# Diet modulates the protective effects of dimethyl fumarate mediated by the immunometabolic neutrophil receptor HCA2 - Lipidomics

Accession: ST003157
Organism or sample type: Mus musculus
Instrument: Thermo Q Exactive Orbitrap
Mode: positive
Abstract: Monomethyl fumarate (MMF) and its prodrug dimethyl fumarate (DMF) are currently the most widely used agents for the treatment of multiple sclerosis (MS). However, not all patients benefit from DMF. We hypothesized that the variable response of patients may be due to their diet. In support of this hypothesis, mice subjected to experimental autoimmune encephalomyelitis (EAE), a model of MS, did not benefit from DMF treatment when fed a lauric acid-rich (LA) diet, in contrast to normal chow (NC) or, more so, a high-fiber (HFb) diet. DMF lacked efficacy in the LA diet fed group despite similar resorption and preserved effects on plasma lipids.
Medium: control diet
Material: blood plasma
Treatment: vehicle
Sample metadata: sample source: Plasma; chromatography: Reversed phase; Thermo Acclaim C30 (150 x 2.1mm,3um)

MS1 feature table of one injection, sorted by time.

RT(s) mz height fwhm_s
1339 607.6031 2.5e6 11
1339 880.8709 1.9e6 11
1339 932.9033 1.7e6 17
1339 885.8265 1.2e6 11
1339 996.9358 9.2e5 17
1339 937.8588 7.8e5 14
1339 691.6592 5.5e5 11
1339 1348.1907 4.1e5 14
1339 1001.8868 3.2e5 14
1342 976.9285 9.2e6 14
1342 1028.9601 4.2e6 14
1342 981.8843 2.1e6 14
1342 1092.9913 2.1e6 14
1342 673.6507 2.0e6 17
1342 1054.9758 1.9e6 20
1342 862.8606 1.5e6 11
1342 888.8760 1.2e6 20
1342 1033.9155 9.2e5 14
1342 998.9507 6.4e5 15
1342 1268.1451 6.1e5 9
1342 867.8166 6.0e5 14
1342 920.8487 5.6e5 23
1342 1994.8482 5.2e5 17
1342 1561.3329 4.2e5 14
1342 893.8323 4.1e5 12
1342 383.3317 3.0e5 178
1345 647.6352 7.2e6 12
1345 1002.9440 7.1e6 17
1345 946.9189 7.1e6 17
1345 950.9133 5.3e6 14
1345 951.8742 4.0e6 18
1345 972.9344 3.9e6 17
1345 1080.9927 2.9e6 12
1345 1007.9001 1.9e6 14
1345 1343.2411 1.4e6 17
1345 955.8676 1.4e6 12
1345 903.8768 1.2e6 20
1345 1510.3074 8.6e5 20
1345 836.8455 8.0e5 12
1345 1187.0868 6.7e5 26
